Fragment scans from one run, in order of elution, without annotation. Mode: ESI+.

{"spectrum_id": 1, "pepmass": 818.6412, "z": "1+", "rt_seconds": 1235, "mz": [760.5760, 184.0046, 677.5532, 578.4143, 633.6191], "intensity": [100, 63, 14, 8, 7]}

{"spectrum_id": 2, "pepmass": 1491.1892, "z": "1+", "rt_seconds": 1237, "mz": [943.5348, 760.6005, 731.6191, 774.6412, 759.9810, 730.6830], "intensity": [100, 73, 50, 9, 7, 7]}

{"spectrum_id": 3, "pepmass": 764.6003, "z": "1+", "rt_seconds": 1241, "mz": [184.0423, 185.0363, 186.0646, 187.1291], "intensity": [100, 49, 49, 9]}

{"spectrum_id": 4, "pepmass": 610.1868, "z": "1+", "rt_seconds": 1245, "mz": [355.0721, 285.0115, 299.0636, 221.0857, 239.0965, 149.0458, 400.9871, 418.9976, 281.0528, 415.0392, 167.0565, 91.0579, 344.9786], "intensity": [100, 35, 28, 24, 23, 18, 11, 11, 11, 10, 9, 8, 6]}

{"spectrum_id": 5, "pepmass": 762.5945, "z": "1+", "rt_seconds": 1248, "mz": [184.0744, 185.0779, 186.0787], "intensity": [100, 25, 10]}

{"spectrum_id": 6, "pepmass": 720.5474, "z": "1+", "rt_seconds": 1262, "mz": [579.5510, 578.6538, 577.5463], "intensity": [100, 16, 10]}

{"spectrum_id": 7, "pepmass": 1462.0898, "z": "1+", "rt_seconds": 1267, "mz": [577.7047, 603.5858, 744.5623, 762.3816, 718.6798, 540.4187, 742.6733, 743.8785, 1419.5525, 877.5126, 502.4115], "intensity": [100, 98, 83, 19, 16, 16, 13, 12, 8, 6, 5]}

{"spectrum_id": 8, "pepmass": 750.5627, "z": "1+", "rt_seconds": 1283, "mz": [184.0538, 707.5496, 185.0579, 626.6580, 663.4583, 392.3289, 706.6406, 186.1422, 609.5919, 625.6456, 387.4239, 732.6646, 390.3585], "intensity": [100, 32, 26, 22, 15, 13, 12, 9, 6, 6, 6, 6, 4]}

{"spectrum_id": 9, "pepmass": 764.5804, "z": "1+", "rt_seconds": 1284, "mz": [378.2684, 387.2698, 746.5278, 404.2717], "intensity": [100, 51, 15, 13]}

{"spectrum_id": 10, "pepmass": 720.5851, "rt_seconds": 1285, "mz": [184.0299, 185.0386, 186.0493], "intensity": [100, 24, 12]}

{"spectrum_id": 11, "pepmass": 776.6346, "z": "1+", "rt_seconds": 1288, "mz": [184.0546, 185.0296, 392.3331, 385.3009, 733.6693, 186.0379, 652.6275, 732.6959, 758.7750], "intensity": [100, 26, 23, 9, 9, 8, 6, 5, 4]}

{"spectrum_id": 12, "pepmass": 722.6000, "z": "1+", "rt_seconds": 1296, "mz": [184.0744, 185.0780, 186.0788], "intensity": [100, 26, 11]}

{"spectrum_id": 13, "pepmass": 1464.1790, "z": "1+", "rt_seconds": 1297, "mz": [720.5959, 744.6385, 734.6339, 758.6566, 927.7369, 743.7831, 1405.1367, 903.6713], "intensity": [100, 63, 11, 11, 9, 5, 5, 4]}

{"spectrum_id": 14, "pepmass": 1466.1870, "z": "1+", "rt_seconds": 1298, "mz": [720.5983, 746.5704, 721.6132, 745.5859, 722.5811, 744.5115, 760.6389, 734.5701, 929.6425, 903.5845, 759.6077, 735.5908, 1407.1963, 928.6637], "intensity": [100, 90, 51, 37, 27, 22, 16, 14, 8, 7, 6, 6, 5, 5]}

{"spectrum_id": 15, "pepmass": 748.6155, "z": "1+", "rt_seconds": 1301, "mz": [184.0486, 705.4727, 185.0463, 186.0349, 607.4928], "intensity": [100, 51, 30, 12, 7]}

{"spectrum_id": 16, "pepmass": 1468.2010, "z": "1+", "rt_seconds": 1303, "mz": [747.5577, 721.5496, 720.6139, 748.5553, 746.5056, 722.5253, 761.6207, 735.5618, 1409.1669, 762.6584, 734.5536, 760.5205, 930.6117, 904.6727], "intensity": [100, 79, 54, 51, 49, 48, 17, 13, 10, 8, 7, 7, 7, 7]}

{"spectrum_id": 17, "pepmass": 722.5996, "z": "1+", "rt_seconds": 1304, "mz": [184.0745, 185.0780, 186.0789], "intensity": [100, 27, 11]}

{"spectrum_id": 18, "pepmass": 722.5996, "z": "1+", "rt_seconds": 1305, "mz": [184.0516, 185.0600, 186.0458], "intensity": [100, 27, 12]}

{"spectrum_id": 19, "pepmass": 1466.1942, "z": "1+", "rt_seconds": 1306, "mz": [746.5742, 720.6324, 734.5894, 760.6372, 903.5798, 929.6425, 1407.3065, 719.7534], "intensity": [100, 82, 16, 15, 8, 8, 6, 6]}

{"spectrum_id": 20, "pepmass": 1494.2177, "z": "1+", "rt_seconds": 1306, "mz": [747.6093, 746.6433, 748.5952, 761.6429, 762.6560, 930.6711, 931.6622, 760.5825, 1435.2073, 746.0168], "intensity": [100, 52, 49, 16, 9, 8, 7, 7, 6, 4]}

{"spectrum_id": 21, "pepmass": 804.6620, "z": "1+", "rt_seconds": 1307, "mz": [761.4667, 746.6794, 619.6323, 663.5692, 745.5530, 419.4313, 420.4061, 605.6438, 418.3108, 184.1041, 385.7802, 762.5623, 186.1098, 390.3700], "intensity": [100, 82, 71, 58, 54, 46, 40, 34, 32, 14, 13, 11, 11, 9]}

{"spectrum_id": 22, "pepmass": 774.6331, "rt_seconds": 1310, "mz": [183.9864, 731.5452, 184.9978, 186.0864], "intensity": [100, 20, 17, 5]}

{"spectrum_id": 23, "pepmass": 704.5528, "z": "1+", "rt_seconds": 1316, "mz": [340.2945, 341.2975, 339.2910, 365.2673, 267.2884, 314.2789, 266.2845, 364.2648, 366.2694, 313.2747, 184.0746, 315.2822, 95.0864, 135.1182], "intensity": [100, 65, 59, 14, 10, 8, 7, 6, 6, 6, 5, 5, 5, 4]}

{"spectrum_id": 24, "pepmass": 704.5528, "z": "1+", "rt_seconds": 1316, "mz": [365.2932, 364.2798, 366.2871, 686.5504, 340.3293, 341.3209, 339.2968, 391.3059, 392.2789, 390.3074], "intensity": [100, 71, 59, 43, 33, 22, 21, 10, 7, 5]}

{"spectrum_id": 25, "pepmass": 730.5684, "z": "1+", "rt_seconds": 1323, "mz": [340.2943, 341.2971, 339.2907, 391.2811, 184.0744, 392.2838, 293.3057, 292.3018, 390.2781, 294.3069, 97.1014], "intensity": [100, 66, 60, 15, 11, 9, 8, 8, 7, 4, 4]}

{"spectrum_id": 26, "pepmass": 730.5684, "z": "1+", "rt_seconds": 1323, "mz": [391.3022, 392.3162, 390.3046, 712.5792, 340.3174, 339.2951, 341.3224], "intensity": [100, 64, 62, 32, 28, 16, 16]}

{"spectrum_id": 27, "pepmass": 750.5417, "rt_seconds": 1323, "mz": [707.5026, 164.0092, 120.9668, 587.5430, 750.5439, 609.5250, 441.2400, 305.2855, 145.9986, 412.2608, 95.0860, 109.1017, 443.2550], "intensity": [100, 78, 31, 30, 28, 27, 19, 11, 9, 7, 6, 4, 4]}

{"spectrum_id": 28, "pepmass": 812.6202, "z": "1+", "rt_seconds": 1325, "mz": [183.9999, 752.5417, 754.5078, 753.5011], "intensity": [100, 19, 10, 7]}

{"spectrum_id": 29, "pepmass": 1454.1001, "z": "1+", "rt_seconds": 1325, "mz": [720.6963, 736.5442, 1145.0513, 746.6365, 917.5222, 718.5774, 1410.2415, 734.7147, 749.4396], "intensity": [100, 58, 46, 22, 20, 13, 11, 7, 4]}

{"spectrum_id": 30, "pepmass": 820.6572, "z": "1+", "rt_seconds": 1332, "mz": [762.5894, 761.5729, 184.0056, 679.5615, 635.6510, 760.9288], "intensity": [100, 51, 14, 11, 7, 6]}

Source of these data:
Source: Homo sapiens
Instrument: LTQ Orbitrap Velos
Study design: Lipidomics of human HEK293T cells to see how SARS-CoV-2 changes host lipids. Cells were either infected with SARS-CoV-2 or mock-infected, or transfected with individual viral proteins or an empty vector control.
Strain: HEK293T
Material: cells
Treatment: viral protein M plasmid
Time: 48 h
Study: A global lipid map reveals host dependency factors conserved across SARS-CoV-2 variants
